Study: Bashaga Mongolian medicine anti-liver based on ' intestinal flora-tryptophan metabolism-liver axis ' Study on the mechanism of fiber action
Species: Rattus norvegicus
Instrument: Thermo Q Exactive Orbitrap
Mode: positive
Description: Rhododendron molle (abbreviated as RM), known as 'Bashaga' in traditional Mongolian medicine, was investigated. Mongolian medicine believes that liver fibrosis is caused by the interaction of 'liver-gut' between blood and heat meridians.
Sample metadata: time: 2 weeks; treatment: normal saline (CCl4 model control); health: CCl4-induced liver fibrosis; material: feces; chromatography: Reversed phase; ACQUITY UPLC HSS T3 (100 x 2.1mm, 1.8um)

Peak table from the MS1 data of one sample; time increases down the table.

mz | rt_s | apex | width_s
310.1765 | 151 | 9.1e5 | 15
121.0653 | 151 | 8.9e5 | 11
156.0771 | 151 | 8.5e5 | 23
257.1136 | 151 | 8.4e5 | 17
142.0866 | 151 | 8.4e5 | 15
313.1762 | 151 | 8.3e5 | 15
216.1348 | 151 | 8.3e5 | 8
214.1190 | 151 | 8.3e5 | 15
318.1663 | 151 | 8.1e5 | 17
271.1295 | 151 | 8.0e5 | 15
342.1554 | 151 | 7.7e5 | 11
253.1188 | 151 | 7.6e5 | 30
269.1139 | 151 | 7.5e5 | 13
260.1499 | 151 | 7.3e5 | 11
218.1391 | 151 | 7.2e5 | 30
244.2024 | 151 | 7.1e5 | 8
300.1559 | 151 | 7.1e5 | 13
282.1452 | 151 | 6.9e5 | 15
230.1028 | 151 | 6.9e5 | 15
142.1230 | 151 | 6.5e5 | 15
185.0925 | 151 | 6.4e5 | 13
183.1133 | 151 | 6.4e5 | 11
253.0823 | 151 | 6.3e5 | 11
256.1296 | 151 | 6.3e5 | 23
127.0394 | 151 | 6.3e5 | 19
208.0972 | 151 | 6.1e5 | 11
284.1246 | 151 | 6.1e5 | 17
283.1405 | 151 | 6.1e5 | 8
210.0766 | 151 | 6.0e5 | 15
207.1133 | 151 | 5.9e5 | 17
265.1187 | 151 | 5.9e5 | 19
270.1453 | 151 | 5.9e5 | 15
301.1401 | 151 | 5.7e5 | 17
299.1251 | 151 | 5.6e5 | 17
218.1028 | 151 | 5.6e5 | 21
296.1610 | 151 | 5.5e5 | 19
262.1111 | 151 | 5.5e5 | 11
312.1557 | 151 | 5.5e5 | 19
199.1445 | 151 | 5.3e5 | 17
309.1451 | 151 | 5.2e5 | 23
285.1564 | 151 | 4.9e5 | 13
287.1606 | 151 | 4.6e5 | 32
399.1767 | 151 | 4.6e5 | 11
216.0871 | 151 | 4.4e5 | 15
266.1501 | 151 | 4.4e5 | 25
328.1870 | 151 | 4.3e5 | 17
294.1452 | 151 | 4.3e5 | 15
328.1507 | 151 | 4.3e5 | 13
254.1028 | 151 | 4.1e5 | 19
327.1554 | 151 | 4.0e5 | 19
254.1503 | 151 | 3.8e5 | 19
317.1824 | 151 | 3.7e5 | 13
348.1768 | 151 | 3.7e5 | 11
312.1447 | 151 | 3.7e5 | 17
353.1711 | 151 | 3.7e5 | 13
290.1716 | 151 | 3.6e5 | 19
298.1400 | 151 | 3.4e5 | 21
222.1128 | 151 | 3.4e5 | 28
255.0979 | 151 | 3.4e5 | 8
302.1715 | 151 | 3.3e5 | 13
173.1289 | 151 | 3.1e5 | 13
214.1078 | 151 | 3.0e5 | 38
322.1766 | 151 | 2.9e5 | 42
192.1022 | 151 | 2.8e5 | 17
289.1764 | 151 | 2.8e5 | 19
280.1297 | 151 | 2.8e5 | 28
356.1815 | 151 | 2.7e5 | 13
176.0923 | 151 | 2.7e5 | 10
366.1665 | 151 | 2.7e5 | 28
232.1297 | 151 | 2.5e5 | 17
180.1023 | 153 | 2.1e6 | 11
354.2028 | 153 | 1.6e6 | 11
160.0761 | 153 | 1.6e6 | 8
257.1577 | 153 | 1.4e6 | 8
148.0396 | 153 | 1.2e6 | 13
355.1872 | 153 | 1.0e6 | 11
275.1243 | 153 | 6.8e5 | 11
264.1346 | 153 | 5.6e5 | 21
239.1030 | 153 | 4.9e5 | 13
294.1817 | 153 | 4.9e5 | 15
138.0916 | 153 | 4.1e5 | 13
184.1085 | 153 | 4.0e5 | 19
313.1397 | 153 | 3.9e5 | 19
168.1022 | 153 | 3.7e5 | 15
193.0977 | 153 | 3.0e5 | 8
382.1978 | 153 | 2.8e5 | 36
340.1504 | 153 | 2.5e5 | 17
243.0979 | 153 | 2.3e5 | 15
254.1391 | 156 | 2.2e6 | 8
251.1393 | 156 | 1.4e6 | 19
228.1347 | 156 | 1.3e6 | 13
111.9689 | 156 | 1.2e6 | 77
324.1811 | 156 | 1.2e6 | 8
234.1242 | 156 | 1.2e6 | 11
280.1661 | 156 | 1.0e6 | 17
285.1449 | 156 | 1.0e6 | 19
256.1185 | 156 | 9.3e5 | 13
268.1297 | 156 | 9.2e5 | 11
169.0975 | 156 | 7.2e5 | 17
204.1239 | 156 | 7.2e5 | 15
154.0866 | 156 | 6.8e5 | 15
238.1078 | 156 | 5.6e5 | 15
289.1219 | 156 | 5.4e5 | 15
332.1820 | 156 | 5.3e5 | 15
140.0709 | 156 | 5.0e5 | 30
162.1128 | 156 | 4.6e5 | 8
263.1031 | 156 | 4.6e5 | 8
318.2029 | 156 | 4.5e5 | 13
251.1030 | 156 | 4.3e5 | 11
266.1391 | 156 | 4.1e5 | 21
213.0873 | 156 | 3.7e5 | 21
479.1878 | 156 | 3.6e5 | 13
293.1137 | 156 | 3.6e5 | 15
117.9600 | 156 | 3.2e5 | 45
177.1026 | 156 | 2.9e5 | 8
281.1500 | 158 | 1.8e6 | 15
253.1551 | 158 | 1.4e6 | 13
279.1343 | 158 | 1.2e6 | 11
208.1337 | 158 | 1.2e6 | 11
200.0922 | 158 | 9.0e5 | 11
231.1458 | 158 | 9.0e5 | 19
181.1339 | 158 | 8.5e5 | 11
252.1234 | 158 | 8.0e5 | 19
295.1294 | 158 | 6.7e5 | 15
110.5223 | 158 | 6.5e5 | 8
360.2136 | 158 | 6.4e5 | 15
272.1609 | 158 | 5.4e5 | 19
180.9901 | 158 | 5.3e5 | 87
288.1922 | 158 | 5.2e5 | 11
248.1139 | 158 | 5.1e5 | 21
346.1978 | 158 | 4.8e5 | 11
323.1606 | 158 | 4.5e5 | 13
249.1236 | 158 | 4.4e5 | 34
213.1601 | 158 | 3.9e5 | 8
172.0971 | 158 | 3.9e5 | 25
139.0757 | 158 | 3.7e5 | 23
268.1184 | 158 | 3.3e5 | 28
293.1499 | 158 | 3.3e5 | 40
344.1819 | 158 | 3.2e5 | 17
282.1818 | 158 | 3.0e5 | 21
308.1610 | 158 | 3.0e5 | 19
308.1974 | 158 | 2.8e5 | 13
307.1294 | 158 | 2.2e5 | 24
260.1609 | 160 | 1.0e6 | 11
265.1551 | 160 | 1.0e6 | 36
227.9957 | 160 | 1.0e6 | 6
149.0601 | 160 | 6.7e5 | 9
114.9649 | 160 | 5.3e5 | 53
325.1399 | 160 | 4.8e5 | 25
206.1180 | 160 | 4.7e5 | 9
242.1503 | 160 | 4.2e5 | 11
350.1716 | 160 | 3.9e5 | 11
343.1868 | 160 | 3.8e5 | 17
338.1713 | 160 | 3.7e5 | 19
355.1506 | 160 | 3.6e5 | 19
221.0923 | 160 | 3.4e5 | 17
324.1559 | 160 | 2.9e5 | 26
294.1340 | 160 | 2.5e5 | 17
283.1656 | 162 | 2.0e6 | 13
233.1499 | 162 | 1.9e6 | 13
237.1237 | 162 | 1.5e6 | 15
203.1395 | 162 | 1.4e6 | 13
311.1606 | 162 | 1.3e6 | 19
148.1124 | 162 | 1.1e6 | 11
202.1078 | 162 | 8.8e5 | 15
219.1133 | 162 | 5.2e5 | 15
511.2925 | 162 | 3.9e5 | 15
184.0972 | 164 | 5.4e5 | 28
218.0929 | 164 | 5.2e5 | 17
236.1283 | 164 | 3.9e5 | 21
348.1561 | 164 | 3.7e5 | 15
206.0452 | 166 | 1.3e6 | 11
277.1761 | 166 | 8.5e5 | 9
250.1441 | 166 | 5.2e5 | 11
130.0655 | 166 | 4.3e5 | 17
244.1185 | 166 | 4.3e5 | 32
228.0693 | 166 | 4.1e5 | 9
233.1289 | 166 | 4.1e5 | 13
362.2077 | 166 | 3.8e5 | 13
292.1296 | 166 | 3.5e5 | 11
295.2021 | 166 | 3.3e5 | 11
156.1023 | 166 | 2.7e5 | 9
362.1718 | 166 | 2.4e5 | 9
370.1134 | 166 | 2.4e5 | 19
389.2037 | 166 | 2.4e5 | 13
198.1241 | 166 | 1.6e5 | 11
271.1731 | 168 | 2.0e6 | 9
281.1864 | 168 | 1.9e6 | 9
240.1234 | 168 | 1.8e6 | 9
191.0707 | 168 | 1.4e6 | 9
165.9832 | 168 | 1.4e6 | 64
171.9933 | 168 | 1.3e6 | 59
172.5204 | 168 | 1.1e6 | 6
116.0711 | 168 | 1.0e6 | 38
351.2759 | 168 | 9.9e5 | 9
319.1515 | 168 | 7.5e5 | 13
324.2175 | 168 | 7.3e5 | 9
304.1872 | 168 | 6.9e5 | 9
172.9567 | 168 | 6.6e5 | 55
178.9911 | 168 | 6.2e5 | 61
246.0800 | 168 | 6.1e5 | 9
207.0769 | 168 | 5.9e5 | 6
314.2077 | 168 | 5.8e5 | 13
339.1918 | 168 | 5.7e5 | 11
291.1555 | 168 | 5.6e5 | 9
257.1863 | 168 | 5.6e5 | 9
381.2279 | 168 | 5.2e5 | 17
287.0702 | 168 | 5.1e5 | 9
216.1236 | 168 | 5.1e5 | 13
191.1183 | 168 | 5.0e5 | 9
284.1497 | 168 | 4.7e5 | 9
264.1598 | 168 | 4.5e5 | 11
374.2293 | 168 | 4.3e5 | 9
235.1444 | 168 | 4.2e5 | 19
291.1342 | 168 | 4.0e5 | 17
198.1129 | 168 | 3.9e5 | 38
301.1763 | 168 | 3.3e5 | 19
391.1868 | 168 | 3.2e5 | 15
239.1493 | 168 | 3.2e5 | 9
330.2027 | 168 | 3.2e5 | 26
250.2018 | 168 | 3.1e5 | 15
357.2134 | 168 | 3.1e5 | 9
327.1920 | 168 | 3.0e5 | 26
112.9673 | 168 | 3.0e5 | 74
277.1552 | 168 | 2.7e5 | 13
296.1973 | 168 | 2.7e5 | 13
318.1455 | 168 | 2.6e5 | 15
222.1493 | 168 | 2.6e5 | 19
174.9538 | 168 | 2.4e5 | 21
215.0919 | 168 | 2.4e5 | 13
252.1599 | 168 | 2.3e5 | 9
396.2139 | 168 | 2.2e5 | 9
384.2132 | 168 | 1.5e5 | 13
230.0486 | 171 | 1.8e6 | 9
319.1657 | 171 | 1.2e6 | 11
297.1814 | 171 | 1.2e6 | 11
328.2235 | 171 | 8.8e5 | 9
245.1613 | 171 | 8.6e5 | 6
168.0659 | 171 | 7.3e5 | 9
150.0554 | 171 | 6.9e5 | 13
199.9758 | 171 | 6.8e5 | 30
255.1452 | 171 | 4.0e5 | 6
398.1927 | 171 | 3.2e5 | 15
285.1813 | 171 | 2.8e5 | 9
288.1811 | 171 | 2.6e5 | 11
246.1241 | 171 | 2.4e5 | 11
368.2184 | 171 | 2.4e5 | 17
338.2076 | 171 | 2.2e5 | 19
181.9781 | 171 | 2.1e5 | 13
192.0656 | 171 | 2.0e5 | 13
102.0920 | 171 | 1.8e5 | 15
322.2128 | 171 | 1.5e5 | 11
248.1498 | 173 | 1.6e6 | 9
385.1763 | 173 | 1.6e6 | 9
190.1343 | 173 | 1.3e6 | 9
335.1606 | 173 | 8.4e5 | 13
311.1966 | 173 | 4.1e5 | 11
227.1759 | 173 | 3.5e5 | 9
277.1187 | 173 | 3.1e5 | 28
337.1400 | 173 | 2.7e5 | 26
303.1344 | 173 | 2.3e5 | 19
133.0652 | 173 | 1.9e5 | 13
393.1523 | 175 | 2.0e6 | 9
234.1241 | 175 | 1.9e6 | 11
256.1911 | 175 | 1.8e6 | 9
220.1547 | 175 | 1.4e6 | 13
309.1813 | 175 | 1.2e6 | 13
134.0968 | 175 | 1.1e6 | 9
321.1813 | 175 | 4.3e5 | 15
269.1137 | 175 | 3.9e5 | 17
152.9952 | 177 | 1.5e6 | 59
249.1600 | 177 | 7.2e5 | 13
161.1077 | 177 | 6.9e5 | 8
321.1449 | 177 | 4.8e5 | 15
273.1812 | 177 | 4.6e5 | 15
307.1660 | 177 | 2.4e5 | 24
286.1443 | 179 | 1.3e6 | 8
263.1391 | 179 | 1.3e6 | 15
377.1460 | 179 | 9.7e5 | 8
247.1082 | 179 | 9.1e5 | 8
349.1762 | 179 | 8.3e5 | 11
285.1238 | 179 | 7.8e5 | 11
326.1714 | 179 | 5.5e5 | 11
155.9911 | 179 | 5.5e5 | 62
346.1763 | 179 | 5.4e5 | 11
333.1812 | 179 | 5.4e5 | 11
166.9910 | 179 | 4.3e5 | 47
261.1238 | 179 | 3.0e5 | 21
493.2814 | 181 | 1.5e6 | 8
442.2706 | 181 | 1.5e6 | 8
164.0708 | 181 | 9.6e5 | 11
315.1667 | 181 | 9.2e5 | 6
239.1392 | 181 | 9.2e5 | 8
330.2390 | 181 | 8.5e5 | 8
347.1638 | 181 | 6.9e5 | 8
308.1317 | 181 | 6.7e5 | 8
234.1339 | 181 | 5.1e5 | 11
286.1765 | 181 | 4.9e5 | 8
247.1444 | 181 | 4.8e5 | 21
211.1696 | 181 | 4.5e5 | 11
305.1503 | 181 | 3.9e5 | 26
335.1968 | 181 | 3.3e5 | 6
342.2391 | 181 | 3.3e5 | 13
345.1336 | 181 | 2.6e5 | 11
333.1451 | 181 | 2.6e5 | 21
287.1396 | 181 | 2.4e5 | 15
352.1870 | 181 | 2.4e5 | 32
114.0918 | 183 | 2.0e6 | 11
307.9855 | 183 | 1.9e6 | 8
158.0967 | 183 | 1.3e6 | 6
344.0334 | 183 | 1.3e6 | 8
577.2340 | 183 | 1.3e6 | 6
429.2964 | 183 | 1.2e6 | 17
211.1443 | 183 | 1.2e6 | 8
173.5395 | 183 | 1.2e6 | 8
144.0447 | 183 | 1.1e6 | 8
161.0475 | 183 | 1.1e6 | 8
148.0395 | 183 | 1.0e6 | 8
343.0253 | 183 | 9.3e5 | 8
349.0121 | 183 | 8.4e5 | 8
194.1180 | 183 | 8.3e5 | 8
214.0866 | 183 | 8.0e5 | 6
161.0123 | 183 | 7.5e5 | 11
322.2016 | 183 | 6.8e5 | 8
251.1754 | 183 | 6.8e5 | 11
262.1189 | 183 | 6.5e5 | 8
313.1628 | 183 | 6.2e5 | 11
248.1648 | 183 | 6.2e5 | 15
335.1717 | 183 | 6.0e5 | 6
202.0865 | 183 | 5.7e5 | 13
355.2232 | 183 | 5.7e5 | 8
342.2025 | 183 | 5.5e5 | 11
289.1185 | 183 | 5.3e5 | 11
171.5226 | 183 | 5.3e5 | 8
207.0531 | 183 | 5.2e5 | 11
152.0069 | 183 | 5.0e5 | 8
359.2293 | 183 | 4.9e5 | 8
498.2815 | 183 | 4.9e5 | 15
457.1971 | 183 | 4.8e5 | 19
283.2018 | 183 | 4.7e5 | 6
268.1659 | 183 | 4.6e5 | 15
332.2181 | 183 | 4.4e5 | 15
373.2449 | 183 | 4.2e5 | 8
105.0705 | 183 | 3.6e5 | 15
433.3276 | 183 | 3.6e5 | 27
236.1648 | 183 | 3.4e5 | 11
241.1065 | 183 | 2.9e5 | 24
167.9822 | 183 | 2.6e5 | 32
394.1977 | 183 | 2.2e5 | 15
434.2577 | 183 | 1.8e5 | 13
130.1634 | 185 | 1.6e6 | 8
225.1487 | 185 | 1.5e6 | 11
207.1383 | 185 | 1.2e6 | 11
518.8916 | 185 | 8.0e5 | 6
375.1918 | 185 | 7.9e5 | 13
459.2125 | 185 | 7.9e5 | 11
161.1327 | 185 | 6.6e5 | 8
302.2076 | 185 | 6.4e5 | 17
289.1550 | 185 | 5.5e5 | 17
316.2234 | 185 | 5.3e5 | 19
243.1592 | 185 | 4.4e5 | 11
380.2182 | 185 | 4.4e5 | 8
445.2915 | 185 | 3.7e5 | 11
376.2232 | 185 | 2.6e5 | 13
274.1076 | 188 | 5.7e5 | 8
381.1906 | 188 | 3.5e5 | 13
178.0502 | 188 | 3.4e5 | 36
111.5224 | 188 | 3.3e5 | 26
252.1235 | 188 | 3.3e5 | 8
550.2924 | 188 | 2.8e5 | 11
193.1591 | 188 | 1.9e5 | 19
136.0218 | 188 | 1.8e5 | 49
282.1339 | 190 | 1.8e6 | 8
243.1230 | 190 | 1.0e6 | 17
392.2183 | 190 | 1.0e6 | 13
197.0812 | 190 | 9.5e5 | 17
222.0764 | 190 | 8.6e5 | 11
344.2547 | 190 | 6.8e5 | 8
283.1156 | 190 | 6.4e5 | 8
138.9956 | 190 | 5.5e5 | 53
318.1815 | 190 | 3.4e5 | 11
336.1922 | 190 | 3.3e5 | 23
267.1208 | 192 | 1.1e6 | 10
145.1015 | 192 | 9.5e5 | 38
131.0859 | 192 | 8.7e5 | 25
637.2875 | 192 | 6.8e5 | 8
553.3395 | 192 | 5.0e5 | 8
173.1328 | 192 | 5.0e5 | 17
269.1377 | 192 | 4.1e5 | 25
150.0270 | 192 | 3.8e5 | 10
100.5106 | 192 | 3.6e5 | 59
107.0861 | 192 | 3.1e5 | 23
132.0811 | 192 | 2.6e5 | 8
336.2384 | 194 | 1.9e6 | 13
251.1645 | 194 | 1.6e6 | 15
144.1749 | 194 | 1.4e6 | 8
411.2855 | 194 | 1.3e6 | 23
177.1278 | 194 | 1.3e6 | 8
181.1226 | 194 | 1.1e6 | 13
150.0586 | 194 | 8.8e5 | 8
